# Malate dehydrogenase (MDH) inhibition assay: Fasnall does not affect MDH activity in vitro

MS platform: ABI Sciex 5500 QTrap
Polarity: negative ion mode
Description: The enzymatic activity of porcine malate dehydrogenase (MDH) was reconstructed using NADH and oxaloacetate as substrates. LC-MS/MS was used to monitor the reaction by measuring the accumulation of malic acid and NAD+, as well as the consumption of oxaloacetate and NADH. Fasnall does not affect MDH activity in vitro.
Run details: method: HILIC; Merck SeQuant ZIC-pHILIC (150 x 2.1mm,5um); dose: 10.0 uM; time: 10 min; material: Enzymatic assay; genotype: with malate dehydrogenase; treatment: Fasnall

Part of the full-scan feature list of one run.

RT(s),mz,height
82,93.035,1.7e2
102,93.035,1.7e2
120,93.035,6.9e1
128,93.035,6.9e1
145,87.009,2.6e2
159,88.052,5.8e4
161,73.030,2.3e5
165,87.009,2.6e2
186,87.009,2.6e2
210,59.014,4.8e5
214,44.998,7.2e5
230,87.009,3.4e2
256,78.960,1.8e2
270,78.960,2.2e2
276,408.011,6.6e1
291,78.960,1.2e2
306,88.040,1.0e4
314,120.012,3.4e4
316,408.011,1.3e2
332,78.960,6.6e2
334,78.960,1.8e2
335,79.957,8.0e2
335,408.011,8.9e1
346,120.012,2.5e4
349,79.957,6.0e2
358,78.960,1.2e3
362,78.960,1.3e3
363,79.957,4.0e2
367,272.900,2.5e5
370,128.035,5.1e2
371,78.960,9.9e2
371,408.011,1.9e2
372,78.960,3.1e3
376,102.056,4.6e3
379,88.040,6.9e3
379,99.009,5.4e3
381,88.040,6.3e3
384,88.040,6.9e3
393,99.009,4.8e3
395,88.040,5.8e3
399,120.012,6.6e5
401,102.056,5.6e3
402,88.040,5.0e3
402,79.957,4.0e2
403,71.014,6.4e3
403,128.035,1.4e3
407,120.012,1.8e6
412,88.040,7.7e3
414,71.014,6.4e3
416,73.033,2.1e4
416,88.040,5.4e3
417,78.960,3.7e2
418,99.009,4.0e3
420,79.957,6.0e2
429,88.040,4.8e3
453,115.004,2.1e6
453,71.014,7.7e5
453,71.014,1.5e5
456,408.011,6.3e1
467,408.011,6.3e1
479,87.009,1.5e5
483,88.040,2.0e4
485,408.011,1.3e2
512,408.011,1.3e2
546,408.011,8.7e1
557,408.011,8.7e1
583,408.011,8.7e1
596,408.011,8.7e1
663,173.009,1.8e3
679,111.009,1.1e4
778,156.078,2.0e2
779,131.083,2.1e3
812,156.078,1.0e2
